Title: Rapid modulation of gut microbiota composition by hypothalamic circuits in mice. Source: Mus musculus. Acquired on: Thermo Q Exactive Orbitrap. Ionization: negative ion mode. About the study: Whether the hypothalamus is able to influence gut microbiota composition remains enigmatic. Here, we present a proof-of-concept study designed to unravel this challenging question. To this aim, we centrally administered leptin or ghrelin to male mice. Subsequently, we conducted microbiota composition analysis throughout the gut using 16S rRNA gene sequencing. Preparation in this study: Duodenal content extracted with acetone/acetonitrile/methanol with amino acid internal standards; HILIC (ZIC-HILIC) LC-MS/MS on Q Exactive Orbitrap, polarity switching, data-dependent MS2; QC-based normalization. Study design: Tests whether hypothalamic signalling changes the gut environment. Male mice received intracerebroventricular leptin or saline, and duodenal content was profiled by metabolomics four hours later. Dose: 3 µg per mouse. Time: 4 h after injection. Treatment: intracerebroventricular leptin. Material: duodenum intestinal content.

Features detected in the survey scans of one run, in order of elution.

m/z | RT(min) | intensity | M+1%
145.9248 | 4.34 | 2.6e4 | -
329.0853 | 4.39 | 5.5e5 | -
773.5366 | 4.39 | 5.2e5 | 44
356.1212 | 4.39 | 1.5e5 | -
521.2383 | 4.39 | 1.0e5 | -
166.0520 | 4.39 | 6.5e4 | -
115.0162 | 4.39 | 4.6e4 | -
377.1461 | 4.39 | 4.0e4 | -
162.8951 | 4.39 | 3.8e4 | -
127.0050 | 4.39 | 3.3e4 | -
218.0674 | 4.45 | 5.3e5 | -
775.5512 | 4.45 | 2.8e5 | 45
251.0596 | 4.45 | 1.5e5 | -
195.9931 | 4.45 | 8.1e4 | -
200.0322 | 4.45 | 7.2e4 | -
761.5372 | 4.45 | 6.1e4 | -
403.1979 | 4.45 | 5.6e4 | -
329.1028 | 4.45 | 4.4e4 | -
125.0368 | 4.45 | 4.1e4 | -
278.0703 | 4.45 | 3.1e4 | -
407.1701 | 4.45 | 2.9e4 | -
158.0582 | 4.45 | 2.4e4 | -
745.5038 | 4.50 | 7.8e5 | 40
554.3163 | 4.50 | 5.2e5 | 33
182.9976 | 4.50 | 3.0e5 | -
130.0523 | 4.50 | 2.0e5 | -
229.0061 | 4.50 | 2.0e5 | -
135.0252 | 4.50 | 1.7e5 | -
359.1576 | 4.50 | 1.6e5 | -
371.1938 | 4.50 | 1.6e5 | -
324.0964 | 4.50 | 1.1e5 | -
200.0028 | 4.50 | 1.0e5 | -
351.1160 | 4.50 | 9.9e4 | -
395.1343 | 4.50 | 9.9e4 | -
306.1226 | 4.50 | 9.6e4 | -
376.1188 | 4.50 | 8.2e4 | -
114.0209 | 4.50 | 7.2e4 | -
376.1440 | 4.50 | 5.9e4 | -
311.1686 | 4.50 | 5.4e4 | -
355.1990 | 4.50 | 3.6e4 | -
